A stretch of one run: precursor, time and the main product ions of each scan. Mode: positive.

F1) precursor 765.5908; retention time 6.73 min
184.0732 7
185.0757 4
186.0774 5
187.0806 2
580.5361 2
623.5049 3
624.5074 46
625.5204 11
765.5978 100

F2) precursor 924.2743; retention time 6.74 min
184.0730 2
221.0845 1
223.0622 2
266.9983 4
281.0490 6
297.0811 1
325.0044 1
341.0184 11
355.0698 27
371.1024 24
415.0150 1
415.0378 1
429.0873 24
445.1201 16
503.1019 3
503.1212 2
519.1409 3
577.1187 1
577.5305 1
603.5247 1
651.1556 1
651.5374 2
782.5630 1
835.5987 3
835.6402 2
836.5869 4
836.6210 1
837.5840 4
837.6196 8
873.2142 1
889.2261 12
889.2824 1
921.3347 1
924.2672 100

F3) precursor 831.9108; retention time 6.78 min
184.0728 62
185.0783 4
627.5398 5
649.5176 52
773.5138 55
786.5960 4
810.6019 81
811.6022 100
812.6110 29

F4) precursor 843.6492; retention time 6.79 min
184.0728 17
760.5802 100
810.6080 3
834.6014 50
835.6069 51
836.6025 9
843.6424 7

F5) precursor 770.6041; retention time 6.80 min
184.0726 16
627.5330 2
628.5309 4
629.5399 35
770.5981 100

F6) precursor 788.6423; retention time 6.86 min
125.0002 6
184.0729 100
185.0760 53
186.0777 26
786.0881 13

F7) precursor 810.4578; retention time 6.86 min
86.0979 5
125.0004 10
184.0728 100
184.8574 8
184.9618 5
185.0653 5
185.1678 5
524.3718 10
526.3297 4
808.0179 30

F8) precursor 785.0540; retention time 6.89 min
184.0730 100
185.0768 12

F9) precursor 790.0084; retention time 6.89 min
124.9993 4
184.0735 100
185.0764 43
186.0775 31
187.0803 5
649.5143 5
787.0963 4

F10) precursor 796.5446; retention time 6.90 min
184.0738 16
341.3048 6
627.5340 59
653.5385 26
654.5471 17
655.5488 100
786.6047 4
787.6069 7
788.6106 6

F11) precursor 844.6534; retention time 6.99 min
184.0734 11
786.6010 100
844.6486 24

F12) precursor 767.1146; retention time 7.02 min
164.0074 4
341.3065 10
604.5330 5
625.5142 15
626.5217 87
627.5325 100
724.5003 18
750.5547 3

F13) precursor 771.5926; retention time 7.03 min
342.3081 5
343.3116 5
628.5381 23
629.5414 20
630.5450 100

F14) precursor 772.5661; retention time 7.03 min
184.0730 6
343.3109 2
603.5329 14
628.5386 2
629.5403 18
630.5441 12
631.5501 60
772.5736 100

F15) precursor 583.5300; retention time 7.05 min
285.2420 13
286.2457 12
311.2583 13
312.2621 16
337.2738 10
338.2773 15
548.4758 100
566.4862 5

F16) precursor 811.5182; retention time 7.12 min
125.0006 4
184.0739 100
185.0770 25
809.0140 9

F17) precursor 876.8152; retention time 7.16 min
575.5074 5
576.5021 3
577.5171 100
579.5341 3
602.5200 3
603.5336 61

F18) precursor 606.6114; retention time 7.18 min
233.1910 4
313.2737 17
333.2422 4
339.2873 100
571.4729 39
589.4823 9

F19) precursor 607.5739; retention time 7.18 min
263.2376 3
309.2417 3
311.2581 44
313.2719 8
335.2587 7
337.2737 60
339.2890 9
340.2919 4
572.4708 3
573.4865 100
591.4970 26

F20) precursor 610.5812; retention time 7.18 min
311.2578 13
312.2625 25
313.2666 18
314.2775 5
336.2617 5
337.2723 18
338.2783 32
339.2815 26
340.2959 3
575.4947 100
593.5049 27

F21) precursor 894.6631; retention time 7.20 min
184.0735 10
763.6068 3
811.6042 11
836.6164 100
894.6693 36

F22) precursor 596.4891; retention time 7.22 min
249.1865 4
297.2449 3
299.2573 10
311.2584 49
323.2220 59
325.2737 52
337.2741 9
339.2911 4
561.4872 100
579.4649 61

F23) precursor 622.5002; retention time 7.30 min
135.1134 2
249.1862 4
314.2800 2
323.2221 58
325.2709 9
337.2767 9
339.2762 2
549.2473 6
587.4951 10
587.5161 4
604.5220 2
605.2979 4
605.3232 9
605.3505 2
605.4784 54
605.5359 4
622.5049 100

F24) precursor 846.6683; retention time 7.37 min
184.0740 11
788.6168 100
846.6699 22

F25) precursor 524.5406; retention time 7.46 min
184.0694 2
238.2261 1
255.2303 2
256.2643 11
267.2084 2
268.2132 3
268.2999 37
286.3106 6
506.5290 29
522.8903 2
524.5357 100

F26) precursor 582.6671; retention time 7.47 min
137.1336 4
237.2129 6
282.2677 5
285.2423 34
309.2375 4
311.2565 38
313.2598 7
313.2737 21
337.2725 30
339.2909 6
519.4612 11
533.5079 5
547.4708 100
549.4772 13
564.5284 10
565.4861 23
565.5308 4

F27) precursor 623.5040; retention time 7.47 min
313.2746 3
325.2724 8
326.2769 9
337.2742 8
338.2768 10
339.2869 3
340.2926 4
588.5049 63
606.5161 13
623.5125 100

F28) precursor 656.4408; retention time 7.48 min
95.0855 11
105.0664 5
121.1051 4
133.1008 5
161.1301 4
175.1533 4
269.2195 5
281.0177 12
282.2813 12
293.2308 12
309.0456 39
311.2323 10
311.2595 60
313.2723 58
337.0692 8
337.2700 6
339.2774 14
339.2917 29
341.2996 14
370.3359 16
385.2790 37
509.4525 6
523.4836 8
579.3428 6
591.3647 45
609.3847 8
620.6054 21
621.4335 19
621.4987 35
621.5387 22
621.5768 10
638.4714 4
638.6011 100
638.6497 4
639.4261 24
639.5063 29

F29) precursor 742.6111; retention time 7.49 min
184.0724 12
353.3016 2
365.3037 1
397.2926 1
441.3062 1
469.3534 3
551.5001 9
579.5206 1
600.5093 1
601.5166 39
627.5334 8
707.4832 1
707.5751 6
707.6074 1
725.5464 2
742.6061 100

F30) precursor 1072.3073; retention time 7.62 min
207.0330 1
221.0849 2
223.0644 1
266.9997 3
281.0525 8
297.0839 2
341.0186 8
355.0709 27
371.1023 26
415.0386 1
429.0897 18
445.1214 18
503.1072 10
519.1359 4
577.1232 3
593.1566 1
815.2145 1
1021.2435 1
1037.2732 19
1072.3083 100

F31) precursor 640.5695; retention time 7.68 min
337.2737 4
338.2772 14
339.2827 28
340.2858 34
341.2916 33
342.2971 20
343.3004 7
603.5288 9
604.5341 4
605.5323 94
622.6076 6
623.5402 29
640.5669 100

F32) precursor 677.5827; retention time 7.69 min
59.0635 22
579.5407 2
617.1762 3
642.5394 1
677.5833 100

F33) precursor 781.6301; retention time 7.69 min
184.0737 6
294.3142 4
389.3070 84
390.3098 100
392.2940 46
393.2962 40
512.3160 5
513.3181 8
639.5665 4
640.5732 59
763.5929 6

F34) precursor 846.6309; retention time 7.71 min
184.0744 22
787.6710 5
788.6699 100
846.6422 97

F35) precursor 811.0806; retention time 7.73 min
184.0729 100
185.0760 10
626.5805 7
627.5835 30
628.5909 20
750.5751 5
751.5790 47
752.5817 47
787.6683 5

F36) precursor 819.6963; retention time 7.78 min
184.0733 16
185.0750 1
522.3848 1
546.3902 1
576.5068 1
636.6313 1
760.6203 3
761.5930 8
790.1335 1
790.6285 1
819.6873 100

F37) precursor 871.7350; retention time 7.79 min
184.0738 15
813.6855 100
871.7291 18

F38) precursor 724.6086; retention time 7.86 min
339.2939 3
361.2731 3
364.2638 2
379.3231 3
424.3025 2
425.3297 6
437.3282 2
439.3435 3
449.3320 2
450.3183 2
451.3047 2
451.3378 23
453.3579 19
465.3464 3
479.3696 5
496.2575 4
549.4717 5
549.4905 13
551.3222 3
552.3074 1
552.3367 7
563.5023 2
575.5087 4
577.5202 19
579.5295 2
603.5164 1
603.5431 4
607.3909 3
608.3959 9
642.5106 2
663.4699 2
664.4561 40
689.5628 3
707.5688 5
724.6055 100

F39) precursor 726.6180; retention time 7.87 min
295.1932 2
313.2749 17
339.2878 17
363.2931 3
381.2984 4
425.3076 2
427.3411 10
451.3347 2
453.3543 12
455.3604 6
467.3649 2
543.4998 2
549.4890 4
551.4921 3
577.5204 56
577.5569 2
666.4758 5
667.4807 15
668.5085 2
685.4196 5
685.4504 16
691.5851 38
709.5035 2
709.5862 8
709.6227 3
726.6124 100

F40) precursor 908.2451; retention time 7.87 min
184.0745 6
266.9974 5
281.0599 3
341.0158 6
355.0659 18
371.0986 30
429.0910 9
445.1154 15
490.3528 20
490.3759 5
549.4836 11
557.3620 4
563.5153 3
575.5153 5
577.5071 5
599.4203 3
603.4372 6
617.4435 7
635.4874 4
734.5489 7
734.5699 6
791.6505 4
793.6479 4
806.6391 4
813.3272 3
813.5848 4
839.6450 5
848.6215 20
850.6682 27
855.7401 60
873.6441 4
873.6797 16
890.6909 9
891.5932 4
891.6677 3
908.2355 100

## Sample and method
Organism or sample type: Mus musculus
Material: liver
Method: QTOF positive mode
Genotype: wild type
Medium: high fat diet for 10 weeks
Data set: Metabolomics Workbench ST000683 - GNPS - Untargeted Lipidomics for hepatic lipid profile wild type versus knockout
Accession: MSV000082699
